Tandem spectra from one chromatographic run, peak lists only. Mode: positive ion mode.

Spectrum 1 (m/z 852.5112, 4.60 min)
(852.5112, 100)

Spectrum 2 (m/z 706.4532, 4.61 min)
(706.4526, 100)

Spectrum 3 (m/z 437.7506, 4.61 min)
(398.3440, 100),
(437.7496, 55),
(399.3479, 23),
(400.3552, 12),
(129.0549, 10)

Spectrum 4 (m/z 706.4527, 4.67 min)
(706.4528, 100),
(704.4409, 47),
(644.0118, 7),
(263.1375, 7),
(364.1864, 4),
(441.3028, 4),
(199.1838, 3),
(704.3425, 3),
(340.2584, 2)

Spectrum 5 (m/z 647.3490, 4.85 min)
(325.1079, 100),
(463.1987, 91),
(177.0525, 79),
(326.1119, 78),
(121.0630, 76),
(644.0084, 67),
(120.0826, 61),
(265.1547, 49),
(86.1016, 48),
(464.1971, 41),
(585.7994, 36),
(166.0826, 35),
(504.2844, 35)

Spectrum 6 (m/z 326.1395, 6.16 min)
(241.0496, 100),
(242.0499, 16),
(119.0848, 13),
(185.0582, 8),
(137.1008, 8),
(149.0124, 7),
(183.0452, 6)

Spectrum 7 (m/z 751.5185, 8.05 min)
(751.5170, 100),
(184.0732, 4),
(749.4579, 3),
(748.4556, 3)

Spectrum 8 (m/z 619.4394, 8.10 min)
(619.4399, 100),
(540.0053, 43),
(477.9904, 16),
(558.0151, 15),
(455.9890, 8),
(475.9935, 8),
(393.9711, 7),
(413.9795, 5),
(331.9513, 5),
(415.9702, 4),
(457.9862, 3),
(351.9605, 3),
(541.0040, 3),
(289.9427, 3)

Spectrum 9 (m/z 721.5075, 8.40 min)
(721.5065, 100),
(184.0719, 17),
(577.5077, 2)

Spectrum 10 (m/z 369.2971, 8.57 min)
(369.2970, 100),
(369.2583, 10),
(369.2166, 5)

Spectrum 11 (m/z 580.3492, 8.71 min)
(580.3488, 100),
(309.2794, 23),
(310.2803, 6),
(95.0868, 4),
(109.1012, 4)

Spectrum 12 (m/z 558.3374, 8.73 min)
(558.3349, 100),
(309.2777, 27),
(203.0524, 6)

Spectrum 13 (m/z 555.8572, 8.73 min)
(309.2759, 100),
(310.2836, 29),
(80.9484, 19)

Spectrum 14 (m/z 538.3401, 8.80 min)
(538.3403, 100),
(309.2725, 25),
(310.2796, 10),
(535.3373, 5),
(144.0754, 5)

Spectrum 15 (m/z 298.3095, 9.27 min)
(298.3080, 100),
(256.2610, 13),
(102.0909, 6),
(116.1069, 5),
(115.9665, 3)

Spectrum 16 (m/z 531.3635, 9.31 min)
(531.3617, 100),
(529.4029, 19),
(528.3832, 7),
(337.2729, 5),
(195.0980, 4),
(251.1214, 3)

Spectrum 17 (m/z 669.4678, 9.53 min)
(669.4669, 100),
(667.4471, 8),
(391.2405, 3),
(335.2252, 2),
(666.4351, 2),
(335.2557, 2),
(622.0328, 1)

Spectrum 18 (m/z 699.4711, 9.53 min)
(699.4702, 100),
(157.0993, 6),
(117.0895, 5),
(184.0718, 5),
(175.1295, 5)

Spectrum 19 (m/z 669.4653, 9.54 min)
(669.4641, 100),
(667.4417, 15),
(335.2154, 8),
(337.2687, 8),
(667.3756, 6),
(333.2050, 5)

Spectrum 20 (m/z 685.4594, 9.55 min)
(685.4593, 100),
(683.4456, 17),
(349.1977, 8),
(115.0772, 4),
(447.2814, 3),
(184.0754, 3)

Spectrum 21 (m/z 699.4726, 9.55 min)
(699.4714, 100),
(175.1295, 6),
(184.0722, 6),
(697.4545, 4)

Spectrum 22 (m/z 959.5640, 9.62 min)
(959.5622, 100),
(681.3381, 7),
(335.2608, 6),
(682.3372, 3),
(184.0728, 3),
(797.5200, 2),
(823.6799, 2)

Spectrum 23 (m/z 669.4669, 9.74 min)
(669.4651, 100),
(667.4456, 9),
(389.2301, 5),
(333.2012, 5),
(335.2154, 5),
(337.2764, 3),
(561.3659, 3),
(337.2362, 2),
(622.0310, 2)

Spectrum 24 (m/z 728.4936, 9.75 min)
(728.4888, 100),
(589.4740, 34),
(337.1005, 18),
(669.4533, 13),
(277.2144, 12),
(184.0713, 9),
(590.4715, 8),
(725.5120, 5),
(673.4952, 4)

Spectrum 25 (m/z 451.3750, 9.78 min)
(451.3712, 100),
(184.0712, 19)

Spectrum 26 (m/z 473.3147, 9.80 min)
(361.1901, 100),
(305.1280, 54),
(362.1924, 23),
(417.2527, 22),
(249.0650, 17),
(306.1306, 10),
(418.2562, 6),
(473.3151, 3),
(363.1923, 3),
(147.1156, 2)

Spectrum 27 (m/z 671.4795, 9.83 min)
(671.4807, 100),
(335.2166, 6),
(669.4412, 4),
(391.2439, 3),
(669.9254, 2),
(336.2207, 2),
(184.0720, 2),
(337.2700, 1),
(392.2469, 1),
(668.4501, 1),
(338.2774, 1),
(337.2353, 1),
(339.2862, 1)

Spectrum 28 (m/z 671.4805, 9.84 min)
(671.4808, 100),
(669.4624, 9),
(335.2157, 7),
(391.2402, 4),
(184.0721, 3),
(669.9234, 2),
(336.2246, 1),
(337.2745, 1),
(575.4963, 1),
(668.4484, 1),
(668.7600, 1),
(333.1927, 1),
(583.4235, 1),
(338.2768, 1)

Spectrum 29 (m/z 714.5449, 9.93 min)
(262.2506, 100),
(516.4733, 27),
(263.2540, 21),
(534.4836, 20),
(280.2612, 13),
(250.2507, 11),
(517.4772, 10),
(696.5347, 8),
(535.4865, 8),
(518.4869, 6),
(504.4733, 6),
(272.2556, 6),
(233.2250, 4),
(245.2244, 4)

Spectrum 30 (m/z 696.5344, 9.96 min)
(262.2514, 100),
(263.2533, 25),
(516.4730, 22),
(250.2463, 15),
(280.2564, 11),
(696.5246, 10),
(597.4767, 9),
(518.4914, 9),
(517.4764, 8),
(519.4907, 8),
(694.5199, 7),
(534.4780, 6),
(233.2284, 5),
(272.2530, 5)

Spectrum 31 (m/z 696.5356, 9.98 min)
(262.2508, 100),
(516.4738, 20),
(263.2531, 14),
(518.4862, 12),
(280.2619, 12),
(696.5367, 9),
(517.4767, 9),
(250.2517, 9),
(534.4823, 8),
(245.2238, 6),
(272.2568, 6),
(233.2244, 4),
(504.4713, 4),
(597.4864, 3)

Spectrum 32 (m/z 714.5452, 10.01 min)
(262.2509, 100),
(516.4737, 20),
(263.2538, 19),
(534.4832, 16),
(280.2614, 12),
(250.2516, 10),
(517.4761, 9),
(696.5347, 6),
(518.4855, 6),
(272.2567, 6),
(504.4726, 6),
(535.4875, 6),
(245.2249, 4),
(233.2251, 3)

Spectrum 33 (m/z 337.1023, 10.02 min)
(88.0754, 100)

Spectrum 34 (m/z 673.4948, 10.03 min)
(673.4945, 100),
(671.4800, 68),
(335.2192, 8),
(337.2316, 7),
(393.2584, 4),
(337.2713, 4),
(184.0708, 3),
(670.4641, 3),
(391.2390, 2),
(338.2325, 2)

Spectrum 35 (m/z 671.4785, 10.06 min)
(671.4801, 100),
(337.2321, 12),
(337.2683, 10),
(669.4631, 8),
(393.2569, 5),
(335.2159, 4),
(353.2635, 4),
(391.2395, 4),
(338.2730, 4),
(615.4995, 3),
(279.2293, 3),
(339.2865, 2),
(335.2564, 2),
(261.2195, 2)

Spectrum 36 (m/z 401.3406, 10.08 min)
(184.0722, 100),
(264.2660, 43),
(125.0012, 11),
(265.2693, 10),
(250.2514, 7),
(278.2844, 7),
(185.0781, 5),
(354.3651, 4)

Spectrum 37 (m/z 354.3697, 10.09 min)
(354.3702, 100),
(284.2907, 43),
(285.2941, 8),
(352.3448, 4),
(88.0704, 3)

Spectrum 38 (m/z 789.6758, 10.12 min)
(184.0714, 100),
(787.0331, 16),
(786.5330, 14),
(787.5344, 7),
(185.0750, 6),
(788.0378, 2),
(789.6793, 2),
(605.5434, 2)

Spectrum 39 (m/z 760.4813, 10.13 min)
(184.0718, 100),
(164.0061, 48),
(760.4838, 44),
(619.4647, 42),
(717.4393, 23),
(597.4841, 23),
(620.4692, 23),
(120.9644, 19),
(718.4430, 10),
(598.4868, 7),
(621.4698, 6),
(185.0751, 5),
(439.2190, 5),
(719.4392, 4)

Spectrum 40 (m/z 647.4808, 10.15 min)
(647.4796, 100),
(335.2137, 15),
(645.4631, 12),
(391.2458, 11),
(295.2254, 8),
(644.4200, 8),
(645.4163, 6),
(109.1017, 5),
(644.0934, 4),
(644.7486, 3),
(277.2166, 3),
(333.1968, 3),
(339.2859, 3),
(392.2388, 3)

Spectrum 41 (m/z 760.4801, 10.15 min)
(184.0717, 100),
(164.0054, 26),
(619.4639, 21),
(597.4862, 21),
(760.4832, 21),
(717.4359, 18),
(120.9660, 10),
(620.4628, 9),
(598.4843, 7),
(718.4424, 6),
(185.0748, 6),
(757.5160, 5),
(758.5108, 4),
(335.2581, 3)

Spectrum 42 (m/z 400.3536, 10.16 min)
(400.3551, 100),
(184.0723, 62),
(148.0747, 47),
(264.2659, 47),
(130.0635, 27),
(124.9993, 7),
(103.0521, 7),
(265.2705, 6),
(185.0745, 5),
(137.0576, 5),
(149.0798, 5),
(177.0902, 4),
(250.2478, 4),
(115.9629, 4)

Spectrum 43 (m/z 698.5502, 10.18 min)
(262.2505, 100),
(263.2535, 20),
(518.4880, 16),
(280.2607, 14),
(680.5363, 8),
(519.4932, 7),
(250.2503, 6),
(500.4808, 6),
(281.2639, 4),
(681.5389, 4),
(256.2611, 3),
(501.4813, 3),
(502.4888, 2),
(488.4778, 2)

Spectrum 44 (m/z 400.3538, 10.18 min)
(184.0720, 100),
(264.2663, 52),
(400.3541, 21),
(124.9984, 17),
(137.0571, 11),
(148.0725, 9),
(86.0961, 8),
(265.2700, 7),
(278.2812, 7),
(250.2493, 7),
(130.0640, 6),
(177.0883, 6),
(163.0747, 5)

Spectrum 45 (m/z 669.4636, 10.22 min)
(669.4626, 100),
(333.1998, 18),
(667.4485, 17),
(335.2167, 13),
(337.2716, 10),
(391.2318, 9),
(331.2041, 8),
(389.2229, 7),
(313.2740, 6),
(259.2021, 6),
(336.2201, 6)

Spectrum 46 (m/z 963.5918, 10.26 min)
(963.5921, 100),
(683.3552, 4),
(337.2723, 4),
(338.2737, 2),
(684.3568, 1),
(600.4979, 1),
(618.5103, 1),
(339.2776, 1),
(619.5165, 1)

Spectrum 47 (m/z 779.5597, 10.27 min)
(337.2706, 100),
(338.2738, 28),
(617.5086, 22),
(599.4976, 18),
(184.0704, 12),
(618.5087, 11),
(339.2848, 9),
(263.2343, 9),
(600.5024, 8),
(335.2557, 6),
(371.2535, 5),
(407.2750, 5),
(761.5472, 5),
(261.2177, 5)

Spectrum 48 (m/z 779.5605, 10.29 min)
(337.2714, 100),
(184.0717, 62),
(617.5046, 22),
(338.2725, 20),
(339.2850, 16),
(599.4939, 16),
(335.2555, 14),
(263.2310, 11),
(618.5125, 8),
(371.2523, 7),
(389.2631, 7),
(340.2915, 7),
(261.2175, 7),
(600.5062, 6)

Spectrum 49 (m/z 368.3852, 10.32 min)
(368.3852, 100),
(144.1359, 12),
(256.2615, 10)

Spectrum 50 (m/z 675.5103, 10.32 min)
(675.5094, 100),
(673.4955, 86),
(672.4846, 15),
(545.3746, 4),
(335.2146, 3),
(339.2524, 3),
(391.2475, 3),
(577.5176, 3),
(184.0710, 3)

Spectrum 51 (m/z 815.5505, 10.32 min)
(184.0712, 100),
(815.5511, 54),
(813.5028, 16),
(185.0726, 5),
(649.4948, 4),
(157.1023, 3),
(647.4802, 2),
(505.3346, 2),
(563.3801, 2)

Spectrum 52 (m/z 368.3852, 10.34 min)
(368.3842, 100),
(144.1362, 32),
(145.1416, 2)

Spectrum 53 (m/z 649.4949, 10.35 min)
(649.4940, 100),
(647.4777, 84),
(337.2308, 11),
(337.2698, 11),
(339.2861, 6),
(646.4542, 4),
(315.1953, 4),
(147.1161, 4),
(335.2128, 3),
(393.2600, 3),
(615.4620, 3),
(313.2646, 3),
(340.2868, 3),
(293.2084, 3)

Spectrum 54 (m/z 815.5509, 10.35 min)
(184.0712, 100),
(815.5513, 52),
(185.0737, 8),
(649.4919, 3),
(813.5815, 2),
(563.3752, 2)

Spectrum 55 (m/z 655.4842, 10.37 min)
(655.4832, 100),
(653.4675, 93),
(339.2831, 12),
(652.4586, 7),
(317.2063, 7),
(375.2471, 6),
(319.2248, 6),
(353.2687, 3),
(617.5174, 3),
(279.2279, 3),
(603.5317, 3),
(337.2627, 3),
(135.1144, 2),
(340.2840, 2)

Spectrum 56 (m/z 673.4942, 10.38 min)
(673.4927, 100),
(671.4791, 20),
(339.2863, 8),
(391.2377, 7),
(335.2148, 7),
(337.2343, 6),
(279.2253, 3),
(393.2498, 3),
(670.4623, 3),
(575.5051, 3),
(519.3290, 3),
(337.2743, 2),
(576.4988, 2)

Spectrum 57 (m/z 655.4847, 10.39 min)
(655.4835, 100),
(653.4694, 68),
(339.2849, 7),
(319.2216, 5),
(317.2058, 3),
(652.4528, 3),
(279.2245, 2),
(337.2668, 2),
(373.2354, 2),
(161.1308, 2),
(340.2862, 2),
(145.0894, 1)

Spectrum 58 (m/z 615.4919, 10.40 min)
(615.4884, 100),
(613.4771, 18),
(597.4760, 15),
(337.2665, 13),
(107.0843, 13),
(598.4888, 12),
(175.1465, 12),
(149.1299, 9),
(147.1181, 8),
(161.1278, 7),
(177.1659, 7),
(261.2181, 7),
(121.1013, 6),
(95.0839, 6)

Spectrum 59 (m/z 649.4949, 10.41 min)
(647.4724, 100),
(649.4916, 94),
(337.2682, 91),
(335.2502, 59),
(479.3681, 44),
(339.2845, 42),
(261.2165, 35),
(135.1122, 32),
(277.2138, 31),
(351.2570, 30),
(353.2645, 27),
(373.2312, 27),
(95.0847, 26),
(317.2011, 25)

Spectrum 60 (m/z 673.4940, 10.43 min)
(673.4922, 100),
(671.4750, 36),
(339.2874, 10),
(337.2335, 9),
(335.2141, 7),
(393.2582, 6),
(279.2304, 5),
(184.8873, 5),
(391.2389, 5),
(575.4966, 5),
(505.3797, 5),
(211.0914, 5),
(576.4954, 4),
(338.2362, 4)

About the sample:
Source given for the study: food metagenome
Acquired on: maXis
Extract: ethanol-water (19:1)
Method: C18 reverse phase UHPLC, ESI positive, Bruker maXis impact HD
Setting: solid material, frozen
Material: White_potato_hash_brown_from_frozen
Food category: food_source_plant
Data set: GFOP - Food - Beverage - Data set 1
